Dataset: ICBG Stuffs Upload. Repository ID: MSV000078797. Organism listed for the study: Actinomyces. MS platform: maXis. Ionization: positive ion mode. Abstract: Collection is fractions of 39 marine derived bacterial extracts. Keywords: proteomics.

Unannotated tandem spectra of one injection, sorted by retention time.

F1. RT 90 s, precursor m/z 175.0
Peak m/z,I
56.4,226
85.7,148
89.2,158
116.9,151
120.9,164
131.9,151
132.4,206
134.0,161
134.9,174
136.9,174
139.0,300
140.0,135
141.0,135
141.3,171
153.0,284
157.0,393
159.0,184
175.0,999

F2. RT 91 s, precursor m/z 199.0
Peak m/z,I
100.6,251
101.9,210
122.9,210
135.9,287
137.1,219
139.0,520
141.0,210
155.5,292
157.0,999
159.0,707
162.0,210
171.0,287
175.0,502
175.0,224
177.0,424
183.5,214
186.9,233
187.0,219

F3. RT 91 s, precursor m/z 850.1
Peak m/z,I
142.0,270
248.9,342
259.3,302
296.4,368
297.8,230
342.9,217
413.0,230
425.9,250
451.9,486
523.9,276
564.0,408
580.7,421
584.0,289
675.3,296
676.0,250
696.0,342
808.0,999
810.3,223

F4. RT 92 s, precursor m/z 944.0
Peak m/z,I
442.5,271
451.5,297
498.5,284
639.9,251
721.8,200
725.7,206
732.7,148
733.1,161
760.6,180
772.6,271
790.0,271
795.7,135
820.6,271
882.0,213
888.0,245
900.3,142
941.5,251
944.0,999

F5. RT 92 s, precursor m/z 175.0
Peak m/z,I
68.6,341
72.2,323
98.0,292
107.0,311
118.9,390
120.9,311
123.6,317
134.9,286
137.5,347
138.9,804
139.0,420
146.0,323
149.0,299
157.0,865
161.0,299
171.0,390
173.5,299
175.0,999

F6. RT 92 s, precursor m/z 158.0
Peak m/z,I
45.1,359
98.0,999
107.0,676
107.2,230
116.0,819
117.0,273
117.9,251
118.9,388
121.9,352
125.0,690
134.0,941
134.5,402
134.9,230
136.9,323
140.0,633
143.0,431
144.0,410
153.0,237

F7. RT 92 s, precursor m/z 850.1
Peak m/z,I
319.9,286
339.9,222
359.9,245
392.1,240
468.0,257
543.9,275
593.5,234
603.8,222
645.4,269
664.5,240
668.2,228
670.7,315
677.0,234
677.0,234
682.7,240
690.7,257
808.0,999
810.0,286

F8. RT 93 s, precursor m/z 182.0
Peak m/z,I
89.0,329
98.0,346
101.9,302
109.0,324
115.0,258
116.0,362
125.0,664
134.0,999
134.0,296
134.5,258
134.9,329
136.9,263
137.9,291
139.0,357
143.0,538
146.4,269
154.0,296
175.0,263

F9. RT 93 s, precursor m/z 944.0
Peak m/z,I
46.1,148
296.2,297
340.0,163
395.5,232
415.9,139
499.0,237
507.5,277
622.0,163
650.7,148
659.2,213
707.2,188
735.1,247
777.3,163
836.6,208
902.0,148
943.8,153
944.0,999
944.2,178

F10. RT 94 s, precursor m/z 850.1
Peak m/z,I
105.0,191
277.0,174
299.9,191
319.9,178
326.0,200
334.0,178
355.9,191
412.9,178
431.9,195
452.0,182
452.0,274
596.6,178
621.7,178
641.7,352
676.0,178
808.0,999
809.0,248
810.0,221

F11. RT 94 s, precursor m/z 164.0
Peak m/z,I
64.5,269
88.9,293
92.2,281
98.0,549
107.0,312
116.0,999
123.0,312
124.0,362
124.8,468
125.0,856
134.0,362
135.0,287
136.9,250
143.5,300
147.0,325
153.0,300
157.0,256
158.9,293

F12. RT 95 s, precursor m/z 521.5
Peak m/z,I
103.3,999
120.0,693
247.9,741
301.5,773
308.8,725
331.8,838
339.5,870
340.0,967
348.5,886
375.3,725
424.5,854
438.8,757
450.8,822
453.9,612
454.9,709
464.6,773
480.5,693
483.0,628

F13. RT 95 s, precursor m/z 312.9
Peak m/z,I
57.2,335
109.1,378
124.8,274
129.3,305
200.1,280
232.9,268
233.0,329
259.9,329
261.9,384
265.2,286
276.9,999
278.9,420
287.9,366
294.9,500
295.9,341
296.9,493
300.4,360
312.9,426

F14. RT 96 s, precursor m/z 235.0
Peak m/z,I
67.2,335
69.3,294
134.0,306
139.0,300
139.3,300
143.9,323
160.9,289
162.9,300
168.9,294
175.0,393
180.9,381
198.9,722
199.9,277
200.9,283
204.9,277
216.9,855
218.9,300
235.0,999

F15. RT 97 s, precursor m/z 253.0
Peak m/z,I
118.6,268
130.9,264
135.9,204
168.6,204
178.9,217
180.9,417
185.9,268
198.6,208
198.9,463
199.9,315
208.9,378
214.9,225
216.9,999
219.0,268
221.9,230
222.4,234
234.9,935
253.0,519

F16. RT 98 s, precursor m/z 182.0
Peak m/z,I
89.0,206
98.0,149
107.0,256
116.0,156
116.9,331
122.9,146
125.0,370
131.0,146
134.0,999
134.9,373
136.0,199
143.0,423
151.0,181
155.0,185
164.5,142
166.5,139
171.0,142
178.9,192

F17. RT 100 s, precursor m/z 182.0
Peak m/z,I
64.8,226
98.0,221
98.0,221
107.0,279
114.0,195
116.5,263
121.0,216
125.0,216
125.0,205
134.0,999
134.9,252
136.9,216
138.9,310
145.9,226
151.9,195
155.0,237
157.0,289
175.0,205

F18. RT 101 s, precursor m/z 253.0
Peak m/z,I
69.9,141
87.2,166
121.0,138
143.3,133
149.9,128
167.1,157
172.9,168
198.9,673
199.9,263
203.9,141
216.9,334
217.9,228
221.9,185
230.9,274
234.9,999
235.9,193
238.0,144
253.0,377

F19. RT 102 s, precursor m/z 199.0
Peak m/z,I
74.5,246
92.4,246
97.9,200
100.9,195
114.0,228
116.9,325
119.3,218
121.0,293
122.0,209
122.9,381
141.0,349
157.0,999
158.0,232
162.9,242
165.0,237
175.0,683
177.0,237
195.0,200

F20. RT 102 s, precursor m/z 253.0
Peak m/z,I
86.1,312
94.6,279
105.0,340
116.9,285
123.1,357
155.0,290
177.4,312
180.9,318
198.9,999
208.9,285
212.9,324
216.9,921
217.9,307
218.9,547
223.9,335
234.9,731
237.0,340
252.9,441

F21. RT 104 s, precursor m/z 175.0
Peak m/z,I
55.9,133
85.6,141
97.5,160
98.0,154
108.9,128
116.9,230
120.7,175
121.0,173
122.9,128
135.0,136
139.0,562
139.5,128
142.0,131
157.0,999
158.0,128
159.0,238
165.0,152
175.0,296

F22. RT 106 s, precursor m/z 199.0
Peak m/z,I
98.3,201
102.0,201
107.1,192
109.5,241
116.9,571
120.9,196
125.0,227
134.9,192
138.5,210
139.0,518
141.0,513
157.0,999
159.0,709
160.0,236
175.0,566
177.0,285
178.0,227
183.5,285

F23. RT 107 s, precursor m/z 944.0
Peak m/z,I
124.9,138
368.5,317
387.0,427
455.0,90
507.5,255
530.9,158
566.9,200
626.5,69
630.8,289
738.7,186
746.7,289
818.7,131
895.6,227
902.0,241
903.0,200
912.6,110
944.0,999
944.1,110

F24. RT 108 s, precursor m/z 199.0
Peak m/z,I
69.7,272
73.7,225
80.6,249
107.0,244
116.8,253
135.0,225
137.0,235
139.0,502
141.0,375
149.7,216
151.0,216
157.0,835
159.0,506
175.0,999
177.0,567
179.0,267
182.9,220
194.9,216

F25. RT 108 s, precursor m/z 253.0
Peak m/z,I
118.1,250
145.9,241
157.0,237
167.1,228
168.0,228
173.0,289
176.9,223
180.9,307
181.9,232
192.3,228
198.9,999
199.9,425
200.9,272
203.9,241
216.9,535
217.9,228
234.9,973
253.0,377

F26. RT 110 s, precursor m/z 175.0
Peak m/z,I
62.1,178
66.6,174
79.0,170
112.0,205
120.9,182
133.1,194
134.9,302
136.0,190
138.4,182
139.0,596
140.0,248
141.0,287
143.0,244
144.5,170
157.0,999
159.0,283
171.0,178
175.0,523

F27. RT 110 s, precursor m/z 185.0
Peak m/z,I
96.6,166
98.0,296
98.5,326
107.0,410
115.4,190
116.0,183
116.0,196
116.5,340
125.0,376
126.0,173
127.0,173
134.0,999
143.0,466
143.5,173
164.0,170
173.0,206
173.5,390
175.0,183

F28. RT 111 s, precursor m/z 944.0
Peak m/z,I
91.0,109
95.0,239
236.8,144
339.5,259
340.6,50
404.5,179
420.0,80
631.7,134
631.8,184
662.5,239
713.6,154
726.7,194
800.6,85
845.1,149
902.0,139
944.0,999
944.1,129

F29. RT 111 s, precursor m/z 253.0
Peak m/z,I
56.3,255
108.7,242
139.0,329
167.0,246
172.9,269
173.0,251
180.9,410
198.9,506
199.9,383
200.9,315
208.9,347
216.9,812
234.9,999
235.9,246
236.0,356
236.9,269
252.9,429
253.0,301

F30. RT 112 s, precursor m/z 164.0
Peak m/z,I
71.3,200
99.2,358
102.0,331
107.0,448
116.0,248
125.0,351
127.0,303
134.0,289
135.0,303
138.9,207
143.0,999
144.9,207
153.0,34
159.0,207
164.0,110

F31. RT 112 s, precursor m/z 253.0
Peak m/z,I
75.1,250
90.1,241
176.9,241
177.0,250
180.9,521
194.9,254
198.9,478
199.9,220
201.9,284
208.9,314
216.9,633
218.9,284
230.9,258
234.2,220
234.4,224
235.0,999
236.9,319
253.0,293

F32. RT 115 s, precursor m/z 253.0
Peak m/z,I
94.8,134
127.9,126
130.6,117
158.0,122
158.9,217
173.0,131
173.0,126
180.9,184
196.4,126
198.9,474
199.3,131
213.9,126
216.9,365
234.9,999
236.0,315
237.0,134
237.8,122
253.0,155

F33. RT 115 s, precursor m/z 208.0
Peak m/z,I
82.2,535
86.3,678
116.0,928
122.9,820
133.9,749
134.9,553
139.0,767
153.0,856
157.0,892
158.0,839
159.0,981
159.0,803
165.0,839
167.0,660
168.9,999
173.0,767
177.0,892
178.0,820

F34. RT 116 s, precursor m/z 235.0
Peak m/z,I
131.0,230
139.0,181
149.0,206
168.9,201
169.6,185
173.9,185
180.9,275
183.4,251
185.9,206
194.9,210
196.4,234
198.9,444
200.9,399
205.7,230
208.9,210
216.9,284
218.2,185
235.0,999

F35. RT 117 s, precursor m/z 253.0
Peak m/z,I
59.0,181
90.6,183
138.6,152
139.0,166
157.0,144
185.9,181
190.5,164
198.5,164
198.9,711
209.9,144
211.9,135
216.9,999
217.9,166
218.9,135
234.9,469
236.9,209
248.9,175
253.0,234

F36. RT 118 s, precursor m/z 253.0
Peak m/z,I
67.6,133
87.7,148
157.0,163
158.0,141
162.9,138
177.4,141
180.9,186
198.6,125
198.9,999
200.9,186
208.9,191
216.9,477
217.9,128
218.9,198
234.9,537
235.9,133
237.0,130
252.9,191

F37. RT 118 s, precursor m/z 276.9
Peak m/z,I
98.9,608
133.9,463
134.9,556
138.4,422
143.0,422
149.0,474
155.1,422
191.9,566
194.9,433
198.9,999
205.3,422
211.2,536
212.9,876
217.9,577
248.9,484
254.9,659
255.0,494
274.9,494

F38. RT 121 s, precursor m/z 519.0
Peak m/z,I
75.4,468
166.0,559
176.0,545
229.9,552
239.0,894
247.9,468
257.0,734
319.9,482
320.9,538
321.9,594
331.0,573
342.9,999
377.9,475
433.9,608
452.9,503
454.0,929
454.9,510
468.5,489

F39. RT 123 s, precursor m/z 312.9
Peak m/z,I
88.6,325
162.4,331
174.9,382
191.3,314
223.4,285
223.9,268
232.9,297
240.9,240
250.9,257
255.0,297
258.9,468
259.9,257
261.8,268
276.9,999
294.9,468
295.9,263
304.9,297
312.9,245

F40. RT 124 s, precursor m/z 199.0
Peak m/z,I
91.1,226
98.8,218
116.9,344
121.0,619
134.9,328
135.0,239
138.9,465
141.0,748
143.0,243
155.1,222
157.0,586
158.0,311
158.0,235
159.0,501
174.0,287
174.5,222
175.0,999
177.0,501

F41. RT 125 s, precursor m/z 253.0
Peak m/z,I
130.2,169
138.0,145
154.9,130
176.8,125
180.9,215
191.4,154
193.9,140
198.9,459
212.9,121
216.9,584
217.9,125
218.9,118
230.9,142
235.0,999
236.3,138
236.9,157
237.0,125
253.0,224

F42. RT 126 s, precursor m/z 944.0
Peak m/z,I
151.0,99
377.5,176
395.5,230
426.5,88
437.3,132
442.5,146
451.5,143
588.8,113
628.7,99
652.5,220
728.2,146
758.9,187
831.1,157
833.7,117
935.1,106
941.6,143
944.0,999
944.1,128

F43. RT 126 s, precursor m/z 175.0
Peak m/z,I
46.7,301
98.0,307
106.0,319
116.0,367
120.7,301
122.9,360
125.0,337
134.5,402
138.9,284
139.0,999
140.0,319
143.5,349
144.0,313
152.9,319
157.0,751
159.0,296
165.5,349
175.0,715

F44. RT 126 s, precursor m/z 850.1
Peak m/z,I
90.0,173
195.4,144
355.4,181
360.9,156
365.4,160
400.0,181
452.0,144
453.0,181
544.0,214
564.0,177
618.9,144
624.8,164
636.8,140
650.7,181
676.0,201
776.6,148
803.6,144
808.0,999

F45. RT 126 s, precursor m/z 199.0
Peak m/z,I
48.5,285
100.9,324
116.9,318
118.8,324
123.0,331
126.5,298
134.9,337
138.9,798
139.0,837
140.9,571
152.9,305
156.7,460
156.9,337
157.0,999
158.0,357
159.0,389
175.0,830
195.0,363

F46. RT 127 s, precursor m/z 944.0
Peak m/z,I
321.5,230
368.4,198
369.1,88
386.5,335
442.5,247
489.9,187
658.0,181
678.0,214
693.1,313
778.0,384
783.7,280
791.0,159
792.3,198
806.9,148
922.0,121
929.4,82
944.0,801
944.0,999

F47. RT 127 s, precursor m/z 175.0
Peak m/z,I
60.9,262
65.9,217
105.0,271
107.0,357
115.5,226
116.0,235
117.5,262
121.0,262
122.9,235
123.0,439
126.0,203
134.9,235
140.0,208
144.5,280
145.0,249
157.0,854
170.2,226
175.0,999

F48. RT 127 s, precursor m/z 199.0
Peak m/z,I
57.3,219
64.7,224
84.8,247
85.9,294
121.0,271
122.9,401
129.0,243
129.5,247
134.9,224
138.9,425
140.0,425
152.9,341
156.5,303
157.0,999
157.9,285
159.0,224
175.0,574
177.0,318

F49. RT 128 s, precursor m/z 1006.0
Peak m/z,I
237.0,273
479.7,572
514.0,290
548.9,248
713.7,341
757.6,316
770.9,222
794.8,435
913.9,222
934.6,205
939.7,359
944.0,222
945.0,299
945.0,265
948.0,230
1005.9,256
1006.0,999
1006.1,205

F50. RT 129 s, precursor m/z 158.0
Peak m/z,I
59.1,525
76.1,505
89.0,494
98.0,927
107.5,484
116.0,515
116.9,999
122.4,463
125.0,443
125.0,741
125.0,474
134.0,566
134.9,453
135.0,422
135.5,546
141.0,484
143.0,896
144.0,598

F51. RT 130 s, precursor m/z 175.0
Peak m/z,I
79.0,151
100.9,161
115.5,207
116.0,203
119.4,186
121.0,277
125.0,375
134.0,217
134.1,165
134.3,154
134.9,337
139.0,999
141.0,249
152.9,270
157.0,645
159.0,168
173.5,235
175.0,456

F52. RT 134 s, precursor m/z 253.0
Peak m/z,I
83.2,204
83.9,212
137.1,204
173.0,228
178.9,204
180.9,342
181.0,208
198.9,767
199.9,200
200.9,241
201.9,277
213.9,200
216.9,938
227.5,216
231.4,204
234.9,999
236.0,216
238.9,204

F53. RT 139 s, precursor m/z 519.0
Peak m/z,I
68.3,666
102.0,590
187.1,605
189.0,711
259.9,818
320.9,681
339.5,787
342.9,908
348.5,605
359.8,757
371.8,757
381.8,726
386.8,999
395.5,848
396.9,893
432.0,666
442.5,908
454.9,605

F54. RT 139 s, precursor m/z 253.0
Peak m/z,I
58.8,193
76.3,163
102.9,173
136.7,166
173.0,166
180.6,163
180.9,160
187.4,180
189.0,163
198.9,999
199.9,166
214.4,193
216.9,401
234.0,183
234.9,947
235.9,343
236.9,160
253.0,189

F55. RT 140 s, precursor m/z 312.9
Peak m/z,I
144.4,218
156.9,228
166.0,292
206.1,311
221.3,272
222.0,247
224.9,292
242.9,223
246.9,213
258.9,326
259.9,232
269.9,262
270.4,247
276.9,999
278.9,321
281.9,232
294.9,583
296.9,218

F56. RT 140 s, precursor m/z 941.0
Peak m/z,I
135.0,833
159.0,605
160.9,999
210.4,454
248.9,772
279.6,394
414.7,182
427.7,333
451.5,651
481.1,757
536.7,560
589.1,394
776.1,590
788.9,409
811.6,741
818.1,424
832.7,303
872.5,333

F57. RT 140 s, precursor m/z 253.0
Peak m/z,I
72.1,178
134.9,146
136.9,153
158.9,296
160.9,156
180.9,150
186.9,178
198.9,223
200.3,181
200.9,191
202.9,169
208.9,159
215.0,175
216.9,687
217.9,146
234.9,999
237.0,270
253.0,248

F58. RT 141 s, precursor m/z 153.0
Peak m/z,I
64.6,180
116.9,999
120.9,540
134.0,477
134.9,558

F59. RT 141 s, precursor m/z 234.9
Peak m/z,I
102.3,283
132.9,271
138.9,271
143.0,323
148.2,289
150.9,439
168.9,485
182.9,277
194.9,266
198.9,999
200.9,404
208.9,271
210.9,277
213.1,289
216.9,826
217.8,277
235.0,803
235.0,399

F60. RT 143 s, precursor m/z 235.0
Peak m/z,I
46.0,384
84.2,311
129.6,311
143.0,357
157.0,351
160.9,337
168.9,483
171.4,318
178.9,602
191.0,377
192.9,377
198.9,946
201.4,331
216.9,536
218.9,390
221.9,337
234.9,999
235.3,324

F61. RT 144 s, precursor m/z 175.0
Peak m/z,I
59.5,358
78.9,344
81.3,270
107.0,324
111.0,338
116.9,310
118.9,263
129.9,338
133.3,270
134.0,391
139.0,864
154.5,263
157.0,999
158.0,270
159.0,398
163.1,270
164.5,310
175.0,972

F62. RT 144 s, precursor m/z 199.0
Peak m/z,I
116.0,291
121.0,269
121.4,280
122.9,357
123.0,285
134.9,324
139.0,604
141.0,252
147.0,291
154.0,263
157.0,774
159.0,434
175.0,999
177.0,680
179.0,269
179.1,263
193.0,269
195.9,258

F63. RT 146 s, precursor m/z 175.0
Peak m/z,I
47.1,207
92.0,195
92.2,191
98.0,228
107.0,187
115.0,203
126.0,402
134.0,216
138.9,207
139.0,199
139.9,361
141.0,274
141.0,207
148.1,220
156.3,270
157.0,821
159.0,232
175.0,999

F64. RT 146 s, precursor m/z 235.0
Peak m/z,I
88.5,235
107.0,294
120.9,276
157.0,276
168.9,235
175.0,259
180.9,435
182.9,376
191.9,300
194.9,235
197.0,276
216.9,594
218.5,311
218.9,282
220.9,253
229.1,288
231.9,294
235.0,999

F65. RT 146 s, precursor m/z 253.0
Peak m/z,I
121.0,172
137.7,196
147.1,240
157.0,186
161.7,169
183.9,179
185.4,189
193.1,199
198.9,533
200.9,270
208.1,196
208.9,203
213.9,216
216.9,472
218.9,364
234.4,206
234.9,999
237.0,216

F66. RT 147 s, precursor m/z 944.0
Peak m/z,I
52.8,177
377.4,238
397.5,360
413.1,163
427.2,177
463.3,190
696.2,272
706.6,401
758.1,163
770.0,156
821.7,408
822.6,190
864.7,190
864.9,204
938.9,156
942.2,156
944.0,999
944.1,204

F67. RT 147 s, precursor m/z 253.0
Peak m/z,I
74.7,148
87.2,142
133.4,157
164.0,160
167.4,151
176.9,154
178.9,151
194.0,190
198.9,999
199.9,157
200.9,202
202.0,163
213.9,145
216.9,750
220.9,160
234.9,605
236.9,178
253.0,335

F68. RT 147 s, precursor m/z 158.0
Peak m/z,I
71.3,230
75.5,214
98.0,324
99.0,225
107.0,285
107.0,318
107.9,214
116.0,999
117.0,252
117.9,291
125.0,324
134.0,911
134.5,203
134.9,741
135.0,291
136.1,187
143.0,313
153.0,395

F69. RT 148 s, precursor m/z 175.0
Peak m/z,I
98.0,443
98.5,235
109.0,230
116.9,573
123.0,465
125.0,460
134.0,269
139.0,999
140.0,221
141.0,413
144.0,239
155.0,265
156.6,239
157.0,851
159.0,256
164.0,243
173.0,287
175.0,647

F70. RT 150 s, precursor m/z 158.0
Peak m/z,I
47.3,238
72.6,305
98.0,317
99.0,238
107.0,292
116.0,274
116.5,341
116.9,268
125.0,347
125.5,268
126.0,305
134.0,347
135.0,286
136.9,274
139.0,231
143.0,999
143.5,311
153.0,250

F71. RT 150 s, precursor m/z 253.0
Peak m/z,I
69.5,121
105.1,125
111.7,121
114.1,118
119.0,135
125.0,147
180.9,154
187.8,125
190.9,166
194.9,144
194.9,151
198.9,360
200.9,218
216.9,677
218.9,178
234.9,999
237.0,180
253.0,204

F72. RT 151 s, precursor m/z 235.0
Peak m/z,I
60.6,233
100.9,237
125.1,254
140.9,225
169.9,237
175.0,320
177.4,266
180.9,500
185.0,221
185.9,237
198.9,549
200.9,346
203.4,270
213.9,221
214.4,237
216.9,325
217.0,258
234.9,999

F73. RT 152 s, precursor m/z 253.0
Peak m/z,I
97.6,203
101.7,252
103.5,168
116.2,161
148.5,200
157.0,161
164.3,193
176.9,161
180.9,161
196.9,161
198.9,922
208.9,284
216.9,894
230.9,228
234.9,999
236.9,189
237.0,193
253.0,498

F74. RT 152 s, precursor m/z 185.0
Peak m/z,I
67.3,240
89.0,274
98.0,207
106.2,249
107.0,526
125.0,477
125.5,245
134.0,999
134.5,294
134.9,319
143.0,493
147.0,265
147.0,203
149.0,253
155.0,216
157.0,207
173.5,278
183.0,207
